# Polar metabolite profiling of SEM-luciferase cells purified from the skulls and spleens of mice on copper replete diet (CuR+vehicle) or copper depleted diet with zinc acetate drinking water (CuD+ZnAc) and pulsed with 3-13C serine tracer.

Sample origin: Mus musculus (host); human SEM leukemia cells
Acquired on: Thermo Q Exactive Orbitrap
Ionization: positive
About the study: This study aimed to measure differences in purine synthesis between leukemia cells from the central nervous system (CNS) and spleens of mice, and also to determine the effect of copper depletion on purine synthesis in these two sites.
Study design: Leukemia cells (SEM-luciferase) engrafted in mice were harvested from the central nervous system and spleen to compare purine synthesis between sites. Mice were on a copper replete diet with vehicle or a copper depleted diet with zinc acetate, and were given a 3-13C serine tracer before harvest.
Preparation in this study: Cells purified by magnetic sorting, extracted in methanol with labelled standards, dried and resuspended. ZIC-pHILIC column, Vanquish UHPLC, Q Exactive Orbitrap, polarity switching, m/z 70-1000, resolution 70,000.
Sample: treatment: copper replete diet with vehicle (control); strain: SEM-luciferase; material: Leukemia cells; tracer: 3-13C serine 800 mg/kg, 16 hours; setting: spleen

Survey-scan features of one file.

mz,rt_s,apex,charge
442.338,467,2.3e5,-
328.096,467,1.8e5,-
151.096,467,1.6e5,-
221.015,467,1.3e5,-
96.080,467,1.3e5,-
242.207,467,1.2e5,-
196.096,467,1.2e5,-
333.286,467,1.1e5,-
145.169,468,3.7e5,-
377.031,468,3.2e5,-
429.264,468,1.9e5,-
131.081,468,1.5e5,-
258.076,468,1.5e5,-
758.538,468,1.4e5,-
158.117,468,1.4e5,-
337.315,468,1.0e5,-
288.218,468,9.6e4,-
286.239,470,4.9e5,-
186.196,470,4.2e5,-
371.023,470,3.5e5,-
472.310,470,2.4e5,-
844.407,470,2.2e5,1
297.123,470,2.2e5,-
273.245,470,1.9e5,-
796.510,470,1.4e5,-
112.075,470,1.4e5,-
185.183,470,1.2e5,-
148.096,470,1.1e5,-
428.359,471,5.3e5,-
506.224,471,1.9e5,-
142.086,471,1.2e5,-
324.276,471,1.2e5,-
477.339,471,8.3e4,-
582.955,472,2.9e5,-
330.250,472,1.1e5,-
416.325,472,9.7e4,-
323.081,473,2.9e5,-
237.191,473,1.5e5,-
230.171,473,1.4e5,-
164.066,473,1.4e5,-
400.123,473,1.3e5,-
186.148,473,1.2e5,-
244.148,473,1.0e5,-
186.105,474,2.2e5,-
301.959,474,1.2e5,-
174.997,475,1.8e5,-
411.355,475,1.8e5,-
361.059,475,1.2e5,-
146.081,475,9.6e4,-
174.127,476,1.3e5,-
294.106,476,1.3e5,-
418.995,476,1.3e5,-
152.106,476,8.2e4,-
315.068,478,3.2e5,-
199.143,478,1.2e5,-
185.091,478,1.0e5,-
366.281,478,9.6e4,-
169.057,479,3.0e5,-
236.973,479,2.6e5,-
350.310,479,2.3e5,-
254.102,479,2.0e5,-
463.062,479,1.9e5,-
247.082,479,1.7e5,-
614.450,479,1.5e5,-
136.111,479,1.3e5,-
189.195,479,1.2e5,-
324.203,479,1.2e5,-
356.263,479,1.0e5,-
230.023,480,4.8e5,-
169.985,480,4.4e5,-
116.107,480,3.2e5,-
249.102,480,3.0e5,-
431.054,480,2.0e5,-
275.066,480,2.0e5,-
154.100,480,1.9e5,-
333.055,480,1.9e5,-
303.057,480,1.4e5,-
373.036,480,1.4e5,-
758.537,480,1.3e5,-
170.057,481,3.9e5,-
285.048,481,2.7e5,-
269.019,481,2.7e5,-
426.025,481,2.5e5,-
464.007,481,2.3e5,-
450.079,481,2.0e5,-
247.160,481,2.0e5,-
280.153,481,1.9e5,-
207.016,481,1.9e5,-
626.945,481,1.9e5,-
71.938,481,1.7e5,-
686.065,481,1.4e5,-
367.131,481,1.3e5,-
406.093,481,1.3e5,-
445.310,481,1.3e5,-
200.127,481,1.3e5,-
256.169,481,1.2e5,-
216.083,481,1.2e5,-
146.092,481,1.2e5,-
326.994,481,1.0e5,-
166.097,481,9.4e4,-
